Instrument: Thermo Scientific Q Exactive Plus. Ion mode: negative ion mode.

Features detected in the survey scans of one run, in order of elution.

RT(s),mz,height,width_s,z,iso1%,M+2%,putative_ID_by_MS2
48,233.0780,2.7e6,3,-,-,-,
48,239.0775,2.2e6,3,-,-,-,
48,247.0406,2.1e6,3,-,-,-,
48,143.0350,1.9e6,4,-,-,-,
48,274.1048,1.9e6,4,-,-,-,
48,354.1519,1.7e6,4,-,-,-,
48,266.9681,1.5e6,3,-,-,-,
48,190.0723,1.3e6,4,-,-,-,
48,701.1914,1.2e6,4,1,21,37,
48,182.9969,1.1e6,3,-,-,-,
48,256.0594,1.1e8,4,1,8,31,
48,308.0989,3.8e7,3,1,11,-,C11H18NO9-
48,170.9970,9.0e6,3,-,-,-,
48,139.0071,9.0e6,3,-,-,-,
48,351.0571,6.5e6,3,1,12,-,C12H15O12-
48,185.0224,6.2e6,3,-,-,-,
48,414.1255,6.1e6,2,-,-,-,
48,418.1124,5.6e6,3,1,16,25,
48,387.1147,3.2e6,4,1,16,-,
48,386.1306,3.1e6,3,-,-,-,
48,131.0350,2.3e6,4,-,-,-,
48,341.1091,1.8e6,4,-,-,-,
48,187.0195,1.8e6,3,-,-,-,
48,529.1891,1.7e6,3,-,-,-,
48,247.0938,1.7e6,3,-,-,-,
48,549.1679,1.6e6,4,-,-,-,
48,509.1280,1.6e6,4,-,-,-,
48,325.1253,1.6e6,7,-,-,-,
48,159.0775,1.6e6,2,-,-,-,
48,344.0753,1.1e6,2,-,-,-,
48,376.1362,1.1e6,2,-,-,-,
49,196.0728,5.8e7,2,1,9,-,
49,283.0784,4.1e7,3,-,-,-,
49,266.0883,2.9e7,3,1,10,-,C9H16NO8-
49,221.0304,1.2e7,3,1,7,-,C7H9O8-
49,220.0828,1.0e7,3,1,8,-,
49,119.0349,7.8e6,4,1,5,-,
49,367.1359,6.4e6,4,1,15,-,
49,412.1463,5.9e6,2,-,-,-,
49,428.1410,5.4e6,3,1,18,-,C15H26NO13-
49,175.0249,4.1e6,8,1,8,-,
49,339.1410,2.8e6,4,-,-,-,
49,242.0519,2.6e6,4,-,-,-,
49,353.1203,2.5e6,3,-,-,-,
49,345.0971,2.1e6,3,-,-,-,
49,400.1461,1.9e6,3,-,-,-,
49,356.1200,1.7e6,5,-,-,-,
49,237.0617,1.7e6,4,-,-,-,
49,519.1570,1.6e6,4,-,-,-,
49,285.1093,1.5e6,2,-,-,-,
49,100.0403,1.5e6,4,-,-,-,
49,349.0905,1.5e6,3,-,-,-,
49,217.0831,1.4e6,4,-,-,-,
49,371.1197,1.4e6,3,-,-,-,
49,395.1783,1.3e6,5,-,-,-,
49,157.0367,1.1e6,3,-,-,-,
50,235.0460,2.0e7,2,1,9,-,C8H11O8-
50,218.0670,1.8e7,3,1,8,-,C8H12NO6-
50,191.0562,1.3e7,3,1,7,-,
50,209.0668,1.2e7,4,1,8,-,C7H13O7-
50,149.0455,1.2e7,5,1,5,-,
50,333.0955,3.2e6,3,-,-,-,
50,101.0244,2.9e6,8,-,-,-,
50,357.1040,2.5e6,4,-,-,-,
50,207.0511,2.3e6,6,-,-,-,
50,359.0750,2.1e6,5,-,-,-,
50,439.1569,1.9e6,2,-,-,-,
50,398.1305,1.8e6,3,-,-,-,
50,275.0887,1.7e6,4,-,-,-,
50,347.0750,1.7e6,4,-,-,-,
50,456.1360,1.6e6,2,-,-,-,
50,223.0460,1.5e6,6,-,-,-,
50,339.0934,1.4e6,4,-,-,-,
50,306.0832,1.3e6,4,-,-,-,
50,174.0772,1.2e6,4,-,-,-,
50,311.0984,1.2e6,4,-,-,-,
51,133.0142,1.2e8,3,1,4,1,C4H5O5-
51,202.0722,4.3e7,3,1,8,-,C8H12NO5-
51,147.0299,3.1e7,3,1,5,-,
51,111.0200,1.2e7,3,-,-,-,
51,177.0405,9.0e6,4,1,7,-,
51,290.0883,8.8e6,3,1,11,-,C11H16NO8-
51,115.0036,8.3e6,3,-,-,-,
51,155.0098,8.1e6,2,-,-,-,
51,175.0613,7.5e6,5,1,6,-,
51,191.0199,7.4e6,3,-,-,-,
51,135.0307,7.3e6,5,1,6,14,
51,163.0249,5.8e6,3,-,-,-,C5H7O6-
51,129.0194,5.2e6,4,-,-,-,
51,243.0623,5.0e6,2,-,-,-,
51,369.1039,4.5e6,3,-,-,-,C13H21O12-
51,174.0408,4.4e6,3,-,-,-,
51,180.0667,4.2e6,2,-,-,-,
51,163.0613,3.8e6,2,-,-,-,
51,260.0234,3.7e6,2,-,-,-,
51,423.1622,3.7e6,3,-,-,-,
51,260.0777,3.3e6,2,-,-,-,
51,203.0199,3.3e6,4,-,-,-,
51,166.0179,3.1e6,2,-,-,-,
51,267.0729,3.0e6,5,-,-,-,
51,251.0780,2.8e6,3,-,-,-,C10H11N4O4-
51,289.0680,2.6e6,3,-,-,-,
51,245.1143,2.5e6,2,-,-,-,
51,204.0514,2.3e6,3,-,-,-,
51,148.0438,2.1e6,3,-,-,-,
51,301.1042,2.0e6,2,-,-,-,
51,319.1146,2.0e6,2,-,-,-,
51,279.0390,2.0e6,3,-,-,-,
51,419.1306,2.0e6,2,-,-,-,
51,180.0337,1.8e6,2,-,-,-,
51,205.0354,1.8e6,2,-,-,-,
51,198.0409,1.8e6,2,-,-,-,
51,172.0616,1.8e6,4,-,-,-,
51,292.1039,1.7e6,2,-,-,-,
51,160.0438,1.7e6,3,-,-,-,
51,221.0667,1.6e6,4,-,-,-,
51,295.0671,1.6e6,2,-,-,-,
51,231.0987,1.5e6,3,-,-,-,
51,219.0510,1.4e6,2,-,-,-,
51,194.9969,1.3e6,2,-,-,-,
51,382.1356,1.3e6,3,-,-,-,
51,405.1513,1.3e6,2,-,-,-,
51,150.0421,1.3e6,2,-,-,-,
51,116.0717,1.3e6,3,-,-,-,
51,204.0877,1.2e6,2,-,-,-,
51,152.0295,1.2e6,2,-,-,-,
51,154.0146,1.2e6,2,-,-,-,
51,158.0458,1.2e6,3,-,-,-,
51,273.0731,1.2e6,2,-,-,-,
51,243.0986,1.1e6,2,-,-,-,
51,169.0177,1.1e6,2,-,-,-,
51,222.9918,1.1e6,3,-,-,-,
51,173.0569,1.1e6,8,-,-,-,
51,188.0565,1.4e7,3,1,6,-,N-acetyl-dl-glutamic acid; C7H11NO5 [M-H]-
51,89.0244,1.3e7,5,-,-,-,
51,103.0037,8.4e6,4,-,-,-,
51,145.0143,7.0e6,3,1,5,-,
51,182.0460,3.4e6,4,1,9,-,
51,217.0355,2.6e6,3,-,-,-,
51,189.0406,2.3e6,5,-,-,-,
51,159.0663,2.2e6,8,-,-,-,
52,87.0087,9.1e6,3,1,4,-,
53,269.0880,7.4e6,4,1,10,3,C9H17O9-
53,310.1145,6.6e6,4,1,13,-,C11H20NO9-
54,89.0245,8.4e7,4,1,3,1,
54,194.0494,1.1e6,7,-,-,-,
55,89.0244,6.3e7,3,1,4,1,
55,130.0874,1.7e6,6,-,-,-,
55,338.1095,2.5e6,5,1,13,4,C12H20NO10-
56,117.0193,9.3e7,5,1,4,1,
56,99.0088,1.8e6,6,-,-,-,
57,273.0020,1.8e6,5,1,9,7,
61,164.0718,1.2e6,3,1,12,-,C9H10NO2-
69,89.0244,2.6e6,6,-,-,-,
72,87.0087,1.1e6,6,-,-,-,
75,175.0612,3.0e6,4,1,7,-,
76,89.0244,1.5e8,2,1,3,1,
76,202.0721,3.9e7,3,1,8,1,
76,147.0299,3.8e7,2,1,5,1,
76,135.0312,2.0e7,3,1,5,3,C5H3N4O-
76,111.0199,1.1e7,2,1,4,2,
76,133.0142,7.3e6,6,-,-,-,
76,333.0940,7.0e6,2,1,12,-,C12H17N2O9-
76,290.0882,6.1e6,3,1,12,-,C11H16NO8-
76,103.0036,5.6e6,2,1,4,-,
76,129.0193,5.3e6,2,1,6,-,
76,191.0198,5.2e6,2,1,7,-,Citric acid; C6H8O7 [M-H]-
76,145.0142,4.1e6,2,-,-,-,
76,174.0408,3.8e6,2,1,6,-,
76,421.1464,2.5e6,2,1,14,-,C16H25N2O11-
76,203.0198,2.1e6,2,-,-,-,
76,122.0247,2.0e6,3,1,5,-,
76,155.0098,1.8e6,2,-,-,-,
76,191.0561,1.6e6,3,1,10,-,
76,101.0243,1.5e6,3,-,-,-,
76,172.0616,1.4e6,3,1,9,-,
76,225.0629,1.4e6,2,-,-,-,
76,180.0337,1.3e6,2,1,16,-,
77,151.0261,6.5e7,2,1,5,-,
77,128.0353,6.6e6,3,1,6,-,
77,243.0622,5.0e6,3,1,9,5,
77,148.0438,3.4e6,3,-,-,-,
77,160.0438,3.1e6,3,-,-,-,
77,260.0776,3.1e6,3,1,12,-,C10H14NO7-
77,289.0678,2.8e6,3,1,14,20,
77,354.1054,2.5e6,2,1,10,-,
77,217.0353,2.3e6,4,1,9,-,C8H9O7-
77,301.1040,2.2e6,3,1,14,-,C12H17N2O7-
77,446.1415,1.9e6,3,1,15,-,
77,419.1307,1.8e6,3,1,22,-,C16H23N2O11-
77,133.0506,1.7e6,3,-,-,-,
77,138.0196,1.7e6,3,-,-,-,
77,405.1514,1.6e6,2,-,-,-,
77,177.0405,1.6e6,4,1,6,-,
77,186.0408,1.4e6,3,-,-,-,
77,198.0408,1.3e6,3,-,-,-,C8H8NO5-
77,215.1038,1.3e6,4,1,13,-,
77,160.0615,1.1e6,3,-,-,-,
79,188.0564,2.4e7,4,1,7,1,N-acetyl-dl-glutamic acid; C7H11NO5 [M-H]-
81,180.0666,3.1e7,5,1,9,-,
